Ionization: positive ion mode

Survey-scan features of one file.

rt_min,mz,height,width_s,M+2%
17.66,533.456,1.7e2,9,-
17.66,587.488,1.6e2,6,-
17.66,524.486,1.6e2,7,-
17.67,776.221,2.3e2,4,55
17.67,790.237,2.1e2,4,-
17.67,445.317,2.0e2,9,-
17.67,590.527,1.9e2,9,-
17.67,791.242,1.8e2,3,-
17.67,487.379,1.7e2,8,-
17.67,622.610,1.6e2,12,-
17.68,498.401,1.8e2,8,-
17.68,578.543,1.8e2,8,-
17.68,617.520,1.6e2,4,-
17.68,571.459,1.6e2,4,-
17.68,548.489,1.5e2,12,-
17.68,632.575,1.5e2,3,-
17.69,529.424,2.1e2,16,-
17.69,522.474,1.7e2,17,-
17.69,620.585,1.6e2,7,-
17.70,475.389,1.7e2,34,-
17.70,535.473,1.6e2,21,-
17.71,573.463,2.0e2,7,-
17.71,586.477,1.7e2,14,-
17.72,510.471,1.6e2,8,-
17.72,606.571,1.9e2,4,-
17.72,550.509,1.7e2,11,-
17.72,599.500,1.5e2,8,-
17.72,532.450,1.5e2,6,-
17.73,473.363,1.7e2,14,-
17.73,538.509,1.7e2,8,-
17.73,552.528,1.6e2,4,-
17.73,523.479,1.6e2,7,-
17.73,556.453,1.6e2,8,-
17.73,495.448,1.6e2,10,-
17.73,576.522,1.6e2,5,-
17.74,482.412,1.8e2,10,-
17.74,593.531,1.8e2,5,-
17.74,592.556,1.7e2,12,-
17.74,585.478,1.6e2,21,-
17.75,604.551,2.0e2,4,-
17.75,491.417,1.9e2,18,-
17.75,479.421,1.9e2,21,-
17.75,564.526,1.8e2,7,-
17.75,496.437,1.6e2,7,-
17.75,589.502,1.5e2,5,-
17.76,531.436,2.3e2,6,-
17.76,503.414,2.1e2,50,-
17.76,570.463,2.0e2,17,-
17.76,507.449,2.0e2,6,-
17.76,557.453,1.8e2,11,-
17.76,509.459,1.8e2,15,-
17.76,571.468,1.7e2,6,-
17.76,535.482,1.7e2,5,-
17.76,527.423,1.6e2,7,-
17.76,601.502,1.5e2,5,-
17.76,615.495,1.5e2,4,-
17.76,520.459,1.5e2,16,-
17.77,519.446,2.2e2,27,-
17.77,505.434,2.2e2,15,-
17.77,465.400,1.7e2,12,-
17.77,477.403,1.7e2,116,-
17.77,602.531,1.6e2,3,-
17.77,419.325,1.6e2,9,-
17.77,580.559,1.5e2,3,-
17.77,545.459,1.9e2,61,-
17.77,463.388,1.7e2,84,-
17.77,620.592,1.5e2,5,-
17.77,548.492,1.5e2,6,-
17.77,481.431,1.5e2,14,-
17.78,521.457,1.9e2,8,-
17.78,543.444,1.9e2,23,-
17.78,493.434,1.8e2,6,-
17.78,451.387,1.5e2,42,-
17.80,486.815,3.4e2,4,-
17.80,527.841,1.9e2,5,-
17.81,490.806,1.9e3,2,-
17.81,449.784,9.3e2,2,-
17.81,467.794,6.3e2,2,-
17.81,488.814,4.4e2,3,-
17.81,453.783,4.0e2,2,-
17.82,336.866,1.1e3,2,-
17.82,306.872,9.0e2,2,-
17.82,102.506,7.2e2,2,-
17.82,190.976,6.8e2,2,-
17.82,340.865,6.2e2,3,-
17.82,103.506,5.0e2,2,-
17.82,192.975,4.5e2,2,-
17.82,123.956,4.1e2,3,-
17.82,104.506,3.3e2,2,-
17.82,125.956,3.3e2,2,-
17.82,194.975,3.2e2,2,-
17.82,312.882,2.0e2,2,-
17.83,180.949,5.7e2,3,-
17.83,143.919,4.7e2,3,-
17.83,184.947,3.4e2,4,-
17.83,186.955,3.8e2,13,-
17.83,223.987,2.4e2,4,-
17.83,241.882,2.4e2,6,-
17.84,133.928,1.9e2,3,-
17.85,172.953,6.2e2,3,-
